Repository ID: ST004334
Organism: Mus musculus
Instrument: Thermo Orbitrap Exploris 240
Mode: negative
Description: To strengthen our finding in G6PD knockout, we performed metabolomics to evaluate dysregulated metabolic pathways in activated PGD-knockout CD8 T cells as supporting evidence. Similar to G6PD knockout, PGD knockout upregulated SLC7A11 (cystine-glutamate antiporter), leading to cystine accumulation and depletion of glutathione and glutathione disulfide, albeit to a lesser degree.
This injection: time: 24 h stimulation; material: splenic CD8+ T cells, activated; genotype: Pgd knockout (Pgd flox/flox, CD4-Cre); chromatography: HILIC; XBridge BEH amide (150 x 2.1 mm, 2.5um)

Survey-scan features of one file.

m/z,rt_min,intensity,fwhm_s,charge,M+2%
578.978,13.72,2.4e5,7,1,44
611.145,13.72,2.3e5,7,1,-
470.971,13.72,2.2e5,7,-,-
198.918,13.72,2.0e5,13,-,-
541.021,13.72,1.5e5,7,1,42
158.925,13.72,1.5e5,10,-,-
227.691,13.72,1.5e5,9,-,-
281.979,13.72,1.3e5,9,-,-
485.994,13.72,1.0e5,9,-,-
178.940,13.72,9.3e4,10,-,-
334.026,13.72,8.6e4,6,-,-
701.943,13.72,8.0e4,6,1,-
475.030,13.72,7.3e4,9,-,-
294.928,13.72,7.3e4,10,-,-
296.999,13.72,6.0e4,9,-,-
254.959,13.72,6.0e4,12,-,-
484.992,13.72,5.9e4,7,-,-
676.955,13.72,5.9e4,7,-,-
568.948,13.72,5.8e4,7,-,-
487.992,13.72,5.1e4,9,-,-
252.491,13.72,4.4e4,6,-,-
678.950,13.72,3.4e4,6,-,-
472.977,13.72,3.4e4,6,-,-
583.972,13.72,3.3e4,6,-,-
259.023,13.74,6.9e5,7,1,19
426.021,13.74,5.9e5,9,1,8
603.966,13.74,3.6e5,7,1,10
263.475,13.74,3.4e5,9,2,-
667.065,13.74,2.9e5,6,1,43
356.998,13.74,2.1e5,7,-,-
312.464,13.74,1.9e5,7,2,-
587.979,13.74,1.7e5,9,1,-
333.029,13.74,1.4e5,6,2,-
374.941,13.74,1.1e5,9,-,-
178.884,13.74,9.9e4,10,-,-
293.486,13.74,8.4e4,6,-,-
305.069,13.74,6.7e4,6,-,-
625.934,13.74,6.6e4,7,-,-
765.042,13.74,4.6e4,6,-,-
742.069,13.74,4.6e4,6,-,-
394.975,13.74,4.5e4,7,-,-
132.946,13.74,4.4e4,7,-,-
672.060,13.74,4.2e4,6,-,-
264.474,13.74,4.2e4,9,-,-
527.970,13.74,4.0e4,7,-,-
209.030,13.74,3.7e4,18,-,-
454.976,13.74,3.6e4,9,-,-
551.042,13.74,3.5e4,6,-,-
238.982,13.74,3.3e4,10,-,-
197.895,13.77,2.9e5,12,1,-
168.043,13.77,2.0e5,9,-,-
191.023,13.77,1.7e5,6,-,-
194.950,13.77,1.4e5,9,-,-
336.994,13.77,1.4e5,21,-,-
442.016,13.77,7.6e4,11,-,-
198.893,13.77,6.2e4,13,-,-
266.020,13.77,5.7e4,7,-,-
191.027,13.77,5.1e4,13,-,-
78.957,13.77,4.8e4,9,-,-
194.954,13.77,4.7e4,10,-,-
359.005,13.77,4.5e4,9,-,-
439.085,13.77,4.5e4,9,-,-
401.129,13.77,4.4e4,7,-,-
436.965,13.77,3.8e4,7,-,-
294.872,13.77,3.3e4,10,-,-
231.979,13.77,3.2e4,10,-,-
402.994,13.79,3.0e5,8,1,10
251.962,13.79,1.3e5,6,-,-
580.939,13.79,9.9e4,6,1,-
300.950,13.79,7.0e4,6,-,-
289.115,13.79,5.3e4,6,-,-
564.952,13.79,4.9e4,8,1,-
341.107,13.79,4.9e4,13,-,-
641.091,13.79,4.3e4,21,-,-
184.038,13.79,3.3e4,6,-,-
121.030,13.82,3.6e5,42,-,-
481.977,13.82,2.4e5,8,1,8
402.010,13.82,8.7e4,8,1,-
414.845,13.82,7.6e4,20,-,-
252.004,13.82,6.6e4,8,-,-
432.856,13.82,4.2e4,18,-,-
281.480,13.82,3.9e4,6,-,-
123.902,13.84,7.1e5,20,-,-
225.099,13.84,3.2e5,8,1,-
154.028,13.84,1.7e5,8,-,-
376.925,13.84,3.4e4,14,-,-
323.076,13.84,3.4e4,6,-,-
140.012,13.87,7.6e5,8,-,-
255.233,13.87,6.5e5,10,1,-
237.989,13.87,2.9e5,8,-,-
125.900,13.90,5.1e5,27,-,-
334.880,13.90,3.4e5,15,-,-
521.983,13.90,1.0e5,10,1,-
352.889,13.90,4.0e4,15,-,-
128.035,13.92,2.8e5,21,-,-
394.845,13.92,8.6e4,11,1,-
236.903,13.92,8.1e4,38,-,-
454.838,13.92,3.8e4,17,-,-
278.950,13.95,1.2e5,38,-,-
123.902,14.02,6.2e5,15,-,-
